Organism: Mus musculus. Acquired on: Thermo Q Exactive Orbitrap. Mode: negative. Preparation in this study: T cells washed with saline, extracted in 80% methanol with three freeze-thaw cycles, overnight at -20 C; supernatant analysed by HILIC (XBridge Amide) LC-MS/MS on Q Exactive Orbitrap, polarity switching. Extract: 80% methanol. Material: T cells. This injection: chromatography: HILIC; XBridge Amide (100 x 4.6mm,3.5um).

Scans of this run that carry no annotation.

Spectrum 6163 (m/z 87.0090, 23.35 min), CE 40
#mz	Relative (%)
50.3814	14
58.0945	13
61.4371	17
87.0091	100

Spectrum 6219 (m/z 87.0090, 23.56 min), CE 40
#mz	Relative (%)
60.0994	13
68.1533	10
71.5490	13
80.2934	12
87.0089	100

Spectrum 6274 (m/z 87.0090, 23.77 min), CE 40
#mz	Relative (%)
55.6862	16
57.6416	20
66.7535	23
68.7666	19
71.9064	17
87.0088	100

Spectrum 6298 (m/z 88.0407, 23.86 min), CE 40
#mz	Relative (%)
52.3452	4
63.6321	5
64.4590	5
66.6398	5
71.0139	13
78.5134	5
88.0406	100

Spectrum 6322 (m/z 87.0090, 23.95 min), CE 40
#mz	Relative (%)
60.7010	16
73.9055	16
87.0089	100

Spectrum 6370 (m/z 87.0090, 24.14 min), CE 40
#mz	Relative (%)
87.0092	100

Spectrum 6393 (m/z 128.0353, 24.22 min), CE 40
#mz	Relative (%)
53.1148	4
53.5361	4
54.6987	4
55.4355	4
57.4917	4
67.6786	5
74.4939	4
78.4654	4
98.2628	4
128.0354	100

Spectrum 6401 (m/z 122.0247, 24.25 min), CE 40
#mz	Relative (%)
59.0138	10
60.0170	21
78.0352	92
94.0300	27
122.0248	100

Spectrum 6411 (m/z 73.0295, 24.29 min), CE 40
#mz	Relative (%)
50.2330	13
73.0295	100

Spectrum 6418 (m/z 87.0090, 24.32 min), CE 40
#mz	Relative (%)
65.9085	16
67.3642	16
87.0091	100

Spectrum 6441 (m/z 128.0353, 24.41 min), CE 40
#mz	Relative (%)
85.0297	4
101.0670	4
128.0354	100

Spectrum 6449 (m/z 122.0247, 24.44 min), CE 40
#mz	Relative (%)
60.0170	16
66.0348	14
78.0350	84
94.0299	24
122.0247	100

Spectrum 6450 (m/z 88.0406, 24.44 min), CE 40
#mz	Relative (%)
59.0135	6
70.9662	5
71.0137	15
88.0406	100

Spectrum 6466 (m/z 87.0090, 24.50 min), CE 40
#mz	Relative (%)
51.2775	17
64.9634	16
87.0089	100

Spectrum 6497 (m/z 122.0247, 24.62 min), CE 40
#mz	Relative (%)
60.0170	13
78.0351	94
94.0300	30
98.1169	7
122.0248	100

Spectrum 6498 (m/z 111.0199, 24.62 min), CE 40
#mz	Relative (%)
52.7825	8
55.5243	8
56.7006	8
58.8057	8
69.0854	8
111.0200	100

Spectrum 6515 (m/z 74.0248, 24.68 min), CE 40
#mz	Relative (%)
53.7907	7
53.8909	7
57.4678	7
58.3719	6
59.9185	6
66.8819	7
74.0248	100

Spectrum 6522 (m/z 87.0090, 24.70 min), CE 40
#mz	Relative (%)
50.1291	12
51.1882	13
51.4941	13
52.8357	13
80.4540	14
87.0091	100

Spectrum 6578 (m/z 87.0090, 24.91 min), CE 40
#mz	Relative (%)
55.0070	11
61.5253	10
63.8619	10
74.2700	12
87.0091	100

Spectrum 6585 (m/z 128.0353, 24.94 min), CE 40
#mz	Relative (%)
79.0125	3
107.6509	4
128.0353	100
